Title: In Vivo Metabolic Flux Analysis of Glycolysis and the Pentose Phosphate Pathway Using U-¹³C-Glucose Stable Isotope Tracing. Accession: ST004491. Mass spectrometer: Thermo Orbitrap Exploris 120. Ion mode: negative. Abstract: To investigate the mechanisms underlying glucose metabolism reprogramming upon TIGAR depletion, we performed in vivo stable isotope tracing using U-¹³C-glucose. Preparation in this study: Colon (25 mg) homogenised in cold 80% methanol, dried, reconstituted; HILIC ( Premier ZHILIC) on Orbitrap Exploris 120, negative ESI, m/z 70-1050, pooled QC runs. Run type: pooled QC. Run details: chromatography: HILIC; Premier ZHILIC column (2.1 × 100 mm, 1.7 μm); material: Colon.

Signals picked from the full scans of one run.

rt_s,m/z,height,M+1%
156,130.0874,4.7e5,-
156,313.0267,2.1e5,25
157,88.0404,1.6e6,-
157,171.0150,1.5e6,-
157,146.9660,8.2e5,-
157,318.0287,5.4e5,-
157,87.0087,5.2e5,-
157,249.0787,2.6e5,-
157,71.0138,1.1e6,-
157,87.0088,1.1e6,-
157,174.0020,3.6e5,-
157,403.0708,3.4e5,-
157,130.0510,2.5e5,-
157,146.0823,2.4e5,-
157,201.0576,1.9e6,9
157,200.0612,5.5e5,-
157,419.0448,2.4e5,-
158,373.0601,4.4e5,26
158,222.0119,3.9e5,-
158,100.9336,3.4e5,-
158,173.9626,2.7e5,-
158,263.0442,2.7e5,-
158,373.0478,2.6e5,33
158,264.0212,2.4e5,-
158,114.0243,2.3e5,-
158,293.0335,5.8e5,-
158,307.0348,5.5e5,-
158,292.0581,2.9e5,-
158,493.0898,2.1e5,29
158,243.9681,5.2e5,-
158,270.9754,4.1e5,-
158,403.0583,2.9e5,-
158,203.0823,2.7e5,-
158,199.0099,2.6e5,-
158,261.0466,1.8e6,9
158,115.0207,9.5e5,-
159,203.0866,1.1e6,-
159,217.0120,5.9e5,-
159,277.0242,4.7e5,-
159,112.0517,4.5e5,-
159,201.0710,4.0e5,24
159,172.0157,2.9e5,-
159,217.0346,2.4e5,-
159,235.0450,2.1e5,-
159,171.0149,2.0e6,6
159,202.0788,1.9e6,-
159,129.0193,1.4e6,8
159,247.0136,3.1e5,-
159,697.2887,2.6e5,54
159,464.1623,2.1e5,-
159,71.0139,9.1e5,-
159,99.0088,3.9e5,-
160,130.0874,5.6e5,-
160,78.9189,3.9e5,-
160,175.0248,1.1e6,-
160,142.9986,6.7e5,-
160,171.0275,2.9e5,-
160,115.0037,2.1e5,-
160,129.0194,1.4e6,-
160,173.0125,2.9e5,-
160,173.0092,7.5e5,-
160,80.9168,5.2e5,-
161,171.0149,1.8e6,-
161,201.0380,1.0e6,-
161,142.9986,7.3e5,-
161,247.0460,3.3e5,10
161,171.9469,5.3e5,-
161,345.0957,3.9e5,18
162,258.0750,5.9e5,12
162,231.0361,5.6e5,7
162,223.0396,4.2e5,-
162,112.0517,3.9e5,-
162,222.0983,8.2e5,9
162,130.0874,3.7e5,-
163,85.0043,5.4e5,-
163,313.0267,2.7e5,22
164,124.9914,2.0e6,2
164,170.8333,5.2e5,-
164,168.8362,3.4e5,-
164,343.0371,3.2e5,-
164,217.0030,1.1e6,-
164,112.0517,4.4e5,-
164,172.8302,2.7e5,13
165,116.9286,1.1e6,-
165,429.1363,9.2e5,17
165,73.0295,1.1e6,4
165,402.1173,5.1e5,17
165,85.0043,4.1e5,-
165,168.8363,3.4e5,-
166,103.0401,1.6e6,5
166,179.0561,2.7e5,-
166,141.0170,6.8e5,-
166,130.0874,3.3e5,-
166,309.1127,2.0e5,-
167,116.9286,1.1e6,-
167,170.8333,4.5e5,-
167,130.0874,3.1e5,-
167,119.9470,2.5e5,-
167,142.9986,2.5e5,7
168,160.0615,2.2e5,10
